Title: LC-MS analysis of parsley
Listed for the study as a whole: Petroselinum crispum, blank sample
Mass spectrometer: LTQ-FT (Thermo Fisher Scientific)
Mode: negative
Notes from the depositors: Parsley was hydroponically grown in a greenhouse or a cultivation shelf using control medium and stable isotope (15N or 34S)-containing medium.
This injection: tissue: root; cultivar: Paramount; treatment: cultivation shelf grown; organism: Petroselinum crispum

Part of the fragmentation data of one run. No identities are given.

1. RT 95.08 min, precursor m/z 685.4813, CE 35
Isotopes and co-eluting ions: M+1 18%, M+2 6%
m/z  intensity
255.2549  23
279.3407  100
385.1973  4
423.3520  9
449.2067  2
559.3330  4
565.5493  2
569.1898  4
604.0348  2
617.1614  7
639.1088  6
641.3674  3
667.2424  17
668.3510  4
669.6130  2

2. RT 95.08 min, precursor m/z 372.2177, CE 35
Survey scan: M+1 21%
m/z  intensity
138.0966  2
151.1221  4
176.1146  3
177.1803  10
186.1046  4
190.2147  3
191.0560  2
203.0989  7
217.2631  7
271.3126  36
278.3431  4
285.2386  6
310.3771  7
326.1659  2
328.2733  100
336.0030  2

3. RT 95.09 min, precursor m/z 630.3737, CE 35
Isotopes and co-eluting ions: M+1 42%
m/z  intensity
210.1492  2
279.3116  100
363.0972  3
368.2759  8
456.3750  2
458.2739  2
472.4484  3
529.4805  2
583.9901  4
585.4052  8
586.2857  3
611.7076  5
612.3398  20
615.5233  5

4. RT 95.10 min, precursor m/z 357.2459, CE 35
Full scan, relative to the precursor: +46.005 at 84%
m/z  intensity
186.9980  3
214.9827  2
229.1654  3
233.0723  2
243.1252  6
255.1674  6
257.3038  4
261.2869  2
271.1017  5
283.2277  2
285.2102  6
297.0546  4
299.2637  6
313.0547  2
315.1906  7
339.2624  100
341.3764  11

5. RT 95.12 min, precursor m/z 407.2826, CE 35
m/z  intensity
329.3255  3
343.4028  8
389.3763  100

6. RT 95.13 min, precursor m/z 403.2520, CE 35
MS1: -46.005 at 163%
m/z  intensity
148.9800  7
288.8445  4
304.0380  4
324.9180  6
339.3718  13
340.9608  6
357.0047  5
359.4294  13
367.3836  15
368.0659  5
369.2540  8
371.1857  5
380.7481  7
383.4609  4
384.1956  16
385.2973  83
387.3716  100
397.2652  5

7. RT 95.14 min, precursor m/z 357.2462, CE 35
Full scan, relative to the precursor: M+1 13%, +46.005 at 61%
m/z  intensity
173.1143  2
184.9945  3
186.9327  4
199.2086  4
201.0497  3
215.1215  5
229.1518  4
257.1588  5
263.3298  3
271.2980  6
283.3152  3
285.2584  4
299.1785  7
313.3148  4
323.4020  5
339.3260  100
341.3615  11
342.3171  3

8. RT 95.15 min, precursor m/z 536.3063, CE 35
m/z  intensity
221.0397  24
271.1510  30
352.1706  30
363.3831  50
390.8839  41
429.0869  27
458.1450  42
459.2852  28
463.0391  75
468.3544  80
492.4454  100
498.2905  94
499.1985  30
500.3837  68
505.2360  41
518.4926  41
519.3608  59
522.5388  42

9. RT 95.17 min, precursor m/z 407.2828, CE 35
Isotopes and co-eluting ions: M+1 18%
m/z  intensity
343.3743  7
389.3406  100

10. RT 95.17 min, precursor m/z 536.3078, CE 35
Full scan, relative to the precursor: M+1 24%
m/z  intensity
270.7676  15
320.1147  12
326.3177  18
346.0977  13
368.0767  12
373.2658  26
434.4639  26
464.2192  13
467.3835  11
468.3479  35
490.1601  19
491.5498  28
498.3651  23
499.3284  18
518.5517  57
519.3957  100
521.6604  48
532.5078  20

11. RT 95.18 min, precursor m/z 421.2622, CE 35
m/z  intensity
147.1364  12
186.1548  10
257.1898  13
270.2004  6
271.1981  9
272.2097  36
273.1974  19
286.1409  6
293.7736  7
302.0739  6
341.2805  11
353.2366  96
353.8996  10
375.1017  73
375.9401  12
377.2029  100
403.1459  74
403.9472  10

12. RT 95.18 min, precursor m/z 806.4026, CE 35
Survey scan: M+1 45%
m/z  intensity
640.6788  3
667.0296  3
691.4904  4
710.5659  7
721.2949  3
728.4796  49
754.7646  2
759.4444  56
760.5202  33
762.4064  100
788.5122  33
791.2265  7

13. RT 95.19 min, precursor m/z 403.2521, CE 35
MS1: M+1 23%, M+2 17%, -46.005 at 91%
m/z  intensity
152.8922  9
257.2835  7
278.8417  10
298.3010  4
309.0424  4
327.2167  4
328.8391  4
339.2847  6
341.3155  12
346.3693  5
357.1379  26
362.2236  5
371.3643  17
381.4178  13
385.2011  62
386.0768  5
387.3166  100
397.0526  3

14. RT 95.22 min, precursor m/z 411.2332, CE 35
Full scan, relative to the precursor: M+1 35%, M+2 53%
m/z  intensity
223.2005  5
281.3112  17
296.1519  4
311.1357  7
327.0574  5
339.2357  100
347.3174  10
353.2202  10
357.3665  20
365.1656  30
366.6878  9
367.4401  32
369.3572  4
391.4802  21
392.4725  38
393.3275  74
395.3967  10
402.2567  7

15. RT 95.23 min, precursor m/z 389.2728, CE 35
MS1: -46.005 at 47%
m/z  intensity
371.3523  100
372.3811  8
373.3759  12

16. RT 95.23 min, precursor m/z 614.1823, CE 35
m/z  intensity
341.0780  48
353.2730  56
403.0316  38
457.1965  69
461.3852  60
485.7936  33
487.5287  59
511.4164  33
517.8354  56
525.6047  43
529.8729  40
540.5521  74
541.7261  51
568.3429  40
570.5291  35
595.3331  93
596.6172  100
597.9511  30

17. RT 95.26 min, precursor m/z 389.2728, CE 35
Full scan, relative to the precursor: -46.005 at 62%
m/z  intensity
343.0754  2
371.3352  100
372.3370  9
373.3892  14

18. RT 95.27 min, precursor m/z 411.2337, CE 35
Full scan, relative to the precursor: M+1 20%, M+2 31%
m/z  intensity
225.2467  10
263.0255  16
281.3451  32
297.1922  8
326.8260  18
348.9568  12
353.1856  11
357.3424  43
364.7354  16
366.3692  25
367.3482  64
375.4404  9
390.2701  43
391.4599  45
392.3919  68
393.3379  100
395.2375  33
396.4183  11

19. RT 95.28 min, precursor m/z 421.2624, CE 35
m/z  intensity
135.0352  5
223.1944  12
241.2108  8
273.1691  6
279.2570  6
293.2244  7
325.3356  6
341.4036  24
353.2225  38
359.2688  5
374.9008  65
376.1580  6
377.1701  42
378.1079  5
403.1671  100
404.1696  11
405.1628  6
413.3320  6

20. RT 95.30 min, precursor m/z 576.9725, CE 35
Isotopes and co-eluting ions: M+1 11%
m/z  intensity
225.1795  20
343.1071  28
423.3011  14
471.3076  12
493.1315  79
503.3604  25
505.1848  18
513.1700  100
520.6751  34
522.5685  23
530.9189  34
533.8734  18
535.2143  13
538.8432  15
541.3560  22
558.9424  40
559.6273  32
561.7763  11

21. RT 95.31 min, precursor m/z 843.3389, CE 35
m/z  intensity
341.0019  30
443.2851  44
473.5219  22
487.1600  39
494.4594  28
537.0026  26
579.3082  24
601.6060  44
653.3205  25
667.3354  100
681.8408  22
722.9344  27
774.5495  35
801.5397  29
806.7325  68
824.6018  21
825.5369  30
834.1980  63

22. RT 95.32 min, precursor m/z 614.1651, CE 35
m/z  intensity
341.2289  43
461.3610  26
480.5691  40
486.4109  20
488.1303  25
504.5705  43
511.4874  28
526.6083  41
528.3793  45
548.2204  30
567.9749  100
569.5096  66
570.3947  23
581.2611  38
595.4564  81
596.3919  73
598.1178  32
599.1625  33

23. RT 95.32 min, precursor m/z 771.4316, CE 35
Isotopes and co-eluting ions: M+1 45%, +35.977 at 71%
m/z  intensity
488.5619  9
492.4814  6
547.5699  9
591.4640  7
597.5093  11
627.3564  6
637.4506  6
642.8521  5
666.6487  6
680.7783  5
683.8820  8
710.3586  12
725.2465  9
727.4193  100
735.3715  10
739.6898  6
753.4379  39
754.5350  15

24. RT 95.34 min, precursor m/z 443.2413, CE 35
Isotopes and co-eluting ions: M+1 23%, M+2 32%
m/z  intensity
243.1031  22
261.2652  16
277.2430  23
291.2132  82
293.0920  44
303.0971  16
305.0553  17
339.3884  21
343.1625  24
353.3162  37
355.1053  17
371.2896  13
387.3752  100
388.4455  20
397.2509  31
407.3477  32
412.8940  13
425.2634  74

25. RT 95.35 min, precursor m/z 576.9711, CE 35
m/z  intensity
224.9534  10
299.2122  9
418.4207  6
449.3027  6
476.0947  9
493.1143  80
497.4611  12
509.4023  6
513.2266  100
514.9801  9
516.4556  6
520.4865  68
522.3475  11
531.2139  15
532.5176  10
558.3705  18
559.4062  12
561.1685  6

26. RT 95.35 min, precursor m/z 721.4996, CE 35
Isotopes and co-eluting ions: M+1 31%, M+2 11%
m/z  intensity
255.3210  100
377.6929  3
391.4381  16
465.3392  22
483.6529  3
532.6107  5
541.5937  3
557.3160  3
634.4942  3
641.8066  2
645.5945  4
677.0839  11
677.9673  5
681.8408  3
693.0836  3
702.9179  6
703.9185  12
719.8458  5

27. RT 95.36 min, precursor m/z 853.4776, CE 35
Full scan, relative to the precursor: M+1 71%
m/z  intensity
426.0853  16
479.3924  14
558.3826  16
597.7078  26
626.4539  14
635.5432  32
657.4932  22
675.2901  23
731.4651  21
739.5615  21
746.6833  29
759.6668  43
777.6509  18
806.4203  27
807.5315  100
808.4889  39
809.5673  63
835.4431  47

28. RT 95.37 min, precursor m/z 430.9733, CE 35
m/z  intensity
134.9539  9
169.0472  33
177.1284  19
245.2225  9
281.0662  77
333.1024  10
339.1645  19
347.3821  12
358.7534  17
362.0066  12
369.2898  18
371.2626  30
372.2830  9
386.1447  20
386.8798  15
388.3171  12
413.4934  100
415.2963  37

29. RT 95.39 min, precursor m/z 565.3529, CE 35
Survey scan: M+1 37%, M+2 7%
m/z  intensity
269.1736  19
270.0549  33
271.1924  39
272.1523  19
279.3414  16
385.8851  19
403.4629  33
415.1216  14
447.2874  18
455.5222  38
463.7621  21
469.4541  14
477.4799  29
503.4720  23
515.4683  16
521.4083  43
546.6148  38
547.4183  100

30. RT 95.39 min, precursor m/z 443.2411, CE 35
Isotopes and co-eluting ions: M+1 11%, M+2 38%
m/z  intensity
193.0296  18
243.2305  8
245.1179  8
269.0383  11
277.3007  9
285.1326  8
291.1409  18
293.1069  35
306.3085  8
314.8381  17
353.0617  12
355.1332  20
373.7426  15
387.3881  100
397.3243  20
407.3935  21
410.4955  16
425.4102  38

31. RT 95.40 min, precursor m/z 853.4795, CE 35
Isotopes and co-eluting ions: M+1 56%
m/z  intensity
526.4474  30
533.4028  32
536.2482  95
599.1346  28
617.0362  29
691.4800  34
753.1420  33
756.7180  45
764.8901  28
791.4090  59
806.8549  88
807.4632  40
808.6684  100
809.5247  91
816.3366  41
835.4146  70
836.4390  32
839.0638  50

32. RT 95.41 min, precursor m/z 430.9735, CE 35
m/z  intensity
168.8447  75
261.2996  31
268.7635  23
281.0874  48
315.7803  17
319.0993  15
339.2992  26
341.2247  14
342.2947  22
347.8234  41
365.1352  23
370.9715  39
384.3035  18
386.7179  80
399.3642  36
412.0522  100
412.9453  55
414.9716  46

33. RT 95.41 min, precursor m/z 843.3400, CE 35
m/z  intensity
267.2573  52
351.2465  20
428.3433  32
443.3716  29
473.4246  25
487.2781  58
512.3507  22
533.2842  36
547.6308  20
584.9134  40
667.3488  100
718.7535  36
753.1238  61
797.1542  15
799.2675  15
824.3738  19
825.1089  18
825.7108  18

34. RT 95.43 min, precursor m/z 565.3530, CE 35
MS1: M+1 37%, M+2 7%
m/z  intensity
269.1260  63
270.0428  30
271.1071  100
415.2700  20
423.6702  46
427.7062  23
432.3859  40
433.1953  28
437.2682  22
443.3018  25
447.0886  80
461.5045  32
477.1810  37
503.3360  27
519.3113  70
521.2459  73
529.1736  36
547.3638  66

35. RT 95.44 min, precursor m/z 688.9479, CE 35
m/z  intensity
330.8768  2
381.3052  3
581.1306  100
599.6158  2
634.4200  3
642.7842  25
671.1189  6
672.3677  3

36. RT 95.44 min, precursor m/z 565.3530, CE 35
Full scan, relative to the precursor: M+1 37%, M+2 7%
m/z  intensity
270.3236  6
408.3713  2
506.3641  100
520.3287  9
548.9396  6

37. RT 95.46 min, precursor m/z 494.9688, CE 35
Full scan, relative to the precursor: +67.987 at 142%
m/z  intensity
339.2130  2
341.2498  3
378.0905  3
411.2178  3
431.0495  100
433.2040  4
448.2246  2
448.8347  3
450.4127  5
451.3038  6
456.1180  12
458.3425  3
459.3186  8
476.1430  9
477.3391  16
479.0572  6
480.3842  2

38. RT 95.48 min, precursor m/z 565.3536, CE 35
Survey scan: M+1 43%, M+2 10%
m/z  intensity
230.9932  2
350.3790  2
486.4356  2
506.3267  100
547.6856  7
548.5395  3

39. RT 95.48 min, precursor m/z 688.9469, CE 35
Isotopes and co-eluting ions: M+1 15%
m/z  intensity
331.3430  2
381.3179  2
427.1246  2
431.2878  3
568.1723  2
581.1331  100
604.6312  3
642.0003  3
642.9030  39
670.9259  5
671.8151  2

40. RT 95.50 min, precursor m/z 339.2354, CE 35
m/z  intensity
101.0273  4
161.0291  10
183.0552  18
187.0186  3
187.8671  3
190.8708  2
207.1065  79
244.0591  4
253.1030  3
271.2292  34
285.0281  24
292.7872  5
293.7496  2
295.2177  13
311.3724  3
321.3172  100
321.9857  4
323.6538  12

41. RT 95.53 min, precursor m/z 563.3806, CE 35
m/z  intensity
269.0999  100
270.1388  9
311.1379  3
413.4250  2
425.3749  4
431.1235  21
443.3543  6
503.4398  4
517.1277  5
545.4783  3

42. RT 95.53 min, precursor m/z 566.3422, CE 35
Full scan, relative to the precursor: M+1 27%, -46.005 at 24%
m/z  intensity
270.8474  4
281.3137  4
400.0658  2
435.4017  2
496.2991  2
506.4248  100
510.0821  5
513.0296  2
536.3134  3
539.2050  2
545.8994  2
548.5621  3
550.8028  3

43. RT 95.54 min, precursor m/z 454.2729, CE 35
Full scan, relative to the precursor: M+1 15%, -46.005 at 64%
m/z  intensity
407.4776  14
408.4256  100
436.0282  5

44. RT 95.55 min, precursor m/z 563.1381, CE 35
m/z  intensity
269.0517  100
431.1461  18
479.2341  2
516.4925  3
517.4764  3
519.4890  2
543.1052  2
544.6695  5

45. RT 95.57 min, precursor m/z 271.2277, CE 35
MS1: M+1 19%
m/z  intensity
87.0410  2
147.1132  3
148.8958  4
152.9515  5
183.0588  5
209.1188  3
218.0878  3
220.9699  6
223.2730  2
225.2057  100
227.1777  30
229.1190  7
230.0022  5
232.9705  2
236.8262  3
243.1598  3
253.2401  57
255.1047  5

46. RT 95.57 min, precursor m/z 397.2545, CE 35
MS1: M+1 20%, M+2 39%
m/z  intensity
183.0372  6
194.9490  14
276.9336  9
305.2455  12
311.7403  15
325.2458  37
329.3121  17
336.7835  5
343.3740  64
351.0399  10
353.2001  97
354.0080  49
361.6683  11
369.4198  16
377.2144  14
378.7453  100
381.3285  6
395.1891  14

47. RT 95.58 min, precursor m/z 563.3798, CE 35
m/z  intensity
269.0822  100
270.0608  10
311.1292  3
413.0848  3
425.4895  7
429.2634  2
431.2800  28
443.2852  9
516.9479  12
519.5919  4
532.4473  2
545.4628  3

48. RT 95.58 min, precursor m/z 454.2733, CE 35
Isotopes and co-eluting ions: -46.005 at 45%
m/z  intensity
408.3991  100
436.2631  4

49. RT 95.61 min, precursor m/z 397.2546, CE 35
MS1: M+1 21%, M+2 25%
m/z  intensity
184.0592  10
185.1213  7
259.2065  7
266.1987  3
295.2621  7
301.1102  7
325.3720  53
337.3510  5
351.0464  4
353.3222  34
354.2119  12
361.3234  9
362.0530  7
369.2442  11
377.4065  7
379.1508  100
380.0447  7
390.9811  12

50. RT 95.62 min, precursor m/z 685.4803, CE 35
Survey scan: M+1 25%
m/z  intensity
237.1042  3
279.2557  100
280.1970  3
284.9447  4
423.2580  15
445.3666  3
447.4792  3
449.1945  3
472.6999  3
597.4907  3
621.5141  3
625.5927  4
639.1396  7
639.9576  4
641.6838  7
654.0215  5
667.0976  10
668.3008  11

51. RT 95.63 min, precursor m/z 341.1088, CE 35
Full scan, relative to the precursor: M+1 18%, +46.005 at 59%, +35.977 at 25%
m/z  intensity
100.8509  7
112.9350  16
142.8745  7
160.9380  5
179.0264  100
199.0751  19
200.0148  5
256.9485  11
272.2577  9
279.0826  11
285.1311  6
287.0680  8
295.1444  6
297.0974  38
305.2205  8
311.2617  7
322.8319  55
324.8203  25

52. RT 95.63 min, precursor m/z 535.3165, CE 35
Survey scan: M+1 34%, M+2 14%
m/z  intensity
213.1190  5
234.9819  4
265.2314  3
290.1166  7
467.7302  3
473.4130  5
489.3557  9
491.4014  100
497.2641  2
498.1052  3
499.4387  8
500.4305  3
517.5640  23

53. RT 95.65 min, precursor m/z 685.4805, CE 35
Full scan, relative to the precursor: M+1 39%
m/z  intensity
255.3165  36
279.2564  100
343.2251  4
351.3854  3
353.1849  3
372.9581  4
423.0815  21
429.2751  3
545.9737  3
600.9503  3
602.3873  4
625.1161  5
625.8309  5
649.3451  3
668.0417  24
669.5472  4
670.8907  3
678.9446  3

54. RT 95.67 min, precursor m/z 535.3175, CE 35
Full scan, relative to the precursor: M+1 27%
m/z  intensity
199.0544  4
245.8537  4
276.1788  3
279.3358  12
289.1988  9
388.9202  10
445.4196  4
455.3938  10
473.3801  5
479.4201  5
491.4395  100
492.3618  10
498.5399  4
499.4999  4
500.2567  6
517.2124  38
518.4400  9
519.4920  11

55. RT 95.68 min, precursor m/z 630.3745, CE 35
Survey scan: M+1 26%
m/z  intensity
272.1428  5
279.2705  100
314.9764  4
368.1180  7
439.4504  5
481.3835  2
521.2399  5
531.8928  5
552.3293  3
554.4541  3
568.6132  3
577.7916  4
584.3008  29
585.9790  3
589.2179  7
594.4213  6
611.4745  6
612.5370  12

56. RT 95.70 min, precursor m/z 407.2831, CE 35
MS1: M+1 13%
m/z  intensity
329.3289  3
343.3007  9
360.9457  2
389.3456  100

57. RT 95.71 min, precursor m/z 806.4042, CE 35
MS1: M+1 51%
m/z  intensity
474.2749  4
596.0867  3
635.4625  3
666.7297  10
669.2574  3
710.6479  3
728.4640  62
746.1775  4
748.7016  3
758.2496  3
759.4929  39
760.5372  17
762.3466  100
770.0857  5
770.6877  9
772.6008  5
788.0942  21
788.7353  4

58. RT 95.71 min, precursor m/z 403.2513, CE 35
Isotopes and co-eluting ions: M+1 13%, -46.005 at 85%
m/z  intensity
153.0304  7
249.2751  4
288.9048  5
317.2243  5
318.9302  9
319.6592  7
323.0881  10
331.4095  6
355.2742  6
356.8869  6
359.0623  22
359.8412  12
367.0781  24
369.2536  13
371.1544  6
373.2139  8
375.0922  7
387.3393  100

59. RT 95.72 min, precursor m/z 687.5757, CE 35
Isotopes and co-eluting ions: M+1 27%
m/z  intensity
279.0491  6
281.1984  3
339.2765  5
351.2758  4
424.3746  4
458.9665  7
514.6718  5
559.3078  5
619.3777  3
624.5300  3
641.2514  30
641.9361  100
643.4798  5
651.3882  5
655.2780  5
669.3216  19
669.9793  6
671.6123  7

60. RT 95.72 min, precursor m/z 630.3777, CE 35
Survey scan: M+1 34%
m/z  intensity
279.2957  100
319.2474  3
336.8138  4
368.0651  9
384.6683  4
441.7527  8
450.1210  5
463.2875  5
486.9713  4
546.3589  13
557.5355  4
584.3033  5
593.2253  3
597.3450  3
603.6750  7
611.5242  17
612.2151  11
613.1863  5

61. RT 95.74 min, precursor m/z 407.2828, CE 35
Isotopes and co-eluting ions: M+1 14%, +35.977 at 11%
m/z  intensity
343.4033  9
389.3534  100

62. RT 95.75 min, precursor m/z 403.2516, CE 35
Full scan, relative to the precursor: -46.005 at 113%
m/z  intensity
145.0001  4
213.0593  5
219.0989  4
229.0487  3
235.2475  8
335.2228  4
339.3264  25
341.2260  12
345.2428  5
349.1318  4
356.8701  15
358.0626  6
359.0280  26
369.2112  6
372.1577  3
381.0580  19
385.3145  100
387.3315  67

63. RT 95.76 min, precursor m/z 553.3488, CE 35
m/z  intensity
285.1700  12
361.2208  11
379.4132  17
391.4207  13
398.8024  11
411.2644  9
415.3864  16
425.1137  10
451.5026  24
469.0652  24
473.8163  9
493.2989  21
506.9439  40
508.4636  48
509.5479  100
517.1451  19
535.4496  78
537.6069  8

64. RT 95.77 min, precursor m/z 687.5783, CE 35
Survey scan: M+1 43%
m/z  intensity
255.2507  11
279.3251  9
280.3489  10
311.1338  4
327.1016  4
390.4568  3
416.2255  5
569.3031  4
585.3927  3
619.3727  2
623.4747  3
625.5840  5
641.6424  100
651.4925  10
654.4672  2
658.5590  3
669.2967  29
671.0930  2

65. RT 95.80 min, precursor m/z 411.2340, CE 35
m/z  intensity
281.3317  33
323.1440  6
334.0953  10
339.3435  100
341.2436  9
343.3531  8
355.2263  7
357.4270  14
364.3180  10
365.2214  7
366.7177  18
367.3253  38
375.3278  6
381.8952  6
391.2917  12
392.3241  31
393.3401  58
394.9206  18

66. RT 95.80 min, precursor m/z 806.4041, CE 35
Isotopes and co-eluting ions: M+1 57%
m/z  intensity
552.5555  3
662.6036  3
666.5590  3
684.4653  7
687.0001  3
701.9266  4
710.3605  7
728.4347  61
738.3891  3
754.1140  7
758.7835  9
759.5580  28
760.4982  31
762.3776  100
777.3582  7
778.5009  4
788.3488  17
789.3806  7

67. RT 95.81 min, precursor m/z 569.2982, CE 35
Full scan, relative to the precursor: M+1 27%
m/z  intensity
235.0028  100
245.2357  3
267.2239  3
371.2153  2
427.4158  5
452.1594  2
460.8216  2
465.7065  4
481.3726  2
523.4821  6
525.3670  47
533.3893  10
547.0646  4
550.8607  13
552.1199  2

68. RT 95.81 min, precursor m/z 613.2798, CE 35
m/z  intensity
290.0173  14
297.1354  21
363.7955  22
399.2378  16
407.1179  24
445.2279  32
451.3801  100
520.6483  19
529.0027  17
533.2158  33
550.6404  15
556.3426  18
567.0278  33
567.8785  25
569.4125  70
577.3187  92
594.5667  24
595.5488  46

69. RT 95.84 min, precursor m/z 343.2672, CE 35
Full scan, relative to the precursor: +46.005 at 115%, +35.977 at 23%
m/z  intensity
187.1372  3
192.1430  2
223.1643  3
258.9951  4
299.1687  7
311.3361  9
323.2678  3
325.3104  100
326.1205  7
327.2595  7

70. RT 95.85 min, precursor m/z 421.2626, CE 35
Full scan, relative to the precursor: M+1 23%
m/z  intensity
152.9978  4
179.1098  5
233.0525  4
266.1742  7
269.1977  5
271.1991  5
339.3159  25
341.2006  29
352.8840  25
353.8547  20
357.3414  31
359.2601  8
360.9680  11
374.9170  48
377.3862  55
379.4023  9
403.1597  100
404.1799  12

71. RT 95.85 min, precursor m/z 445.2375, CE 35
m/z  intensity
208.9979  4
241.2289  6
317.1089  5
331.1156  5
347.2800  5
349.2188  7
353.4264  4
359.2823  7
381.1375  100
383.1700  4
388.3575  16
389.2948  8
399.4782  9
401.3217  13
402.3164  4
426.7981  15
427.5107  7
437.4142  4

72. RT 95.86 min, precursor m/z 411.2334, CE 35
m/z  intensity
281.2959  30
313.2748  5
317.2732  6
323.7859  8
339.3719  100
349.6503  5
357.2307  30
365.0356  13
365.9763  7
367.0939  18
368.0763  11
369.1605  8
370.9061  5
375.4604  9
381.3410  8
390.4226  25
392.4814  68
393.3439  51

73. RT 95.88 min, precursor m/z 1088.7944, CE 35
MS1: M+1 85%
m/z  intensity
477.5769  15
697.4417  19
712.5988  68
713.5812  50
741.6489  28
759.8237  26
790.8437  17
813.4996  10
858.1282  10
866.7223  11
905.8336  16
1015.0956  19
1043.6831  100
1051.7908  26
1056.7231  29
1057.3318  57
1071.7317  20
1075.9510  12

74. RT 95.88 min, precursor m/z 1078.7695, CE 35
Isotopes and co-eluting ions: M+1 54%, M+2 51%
m/z  intensity
426.4644  4
567.2982  4
748.4670  17
749.5034  25
750.6410  100
815.7682  3
1048.4933  2
1062.8944  4
1064.1616  3
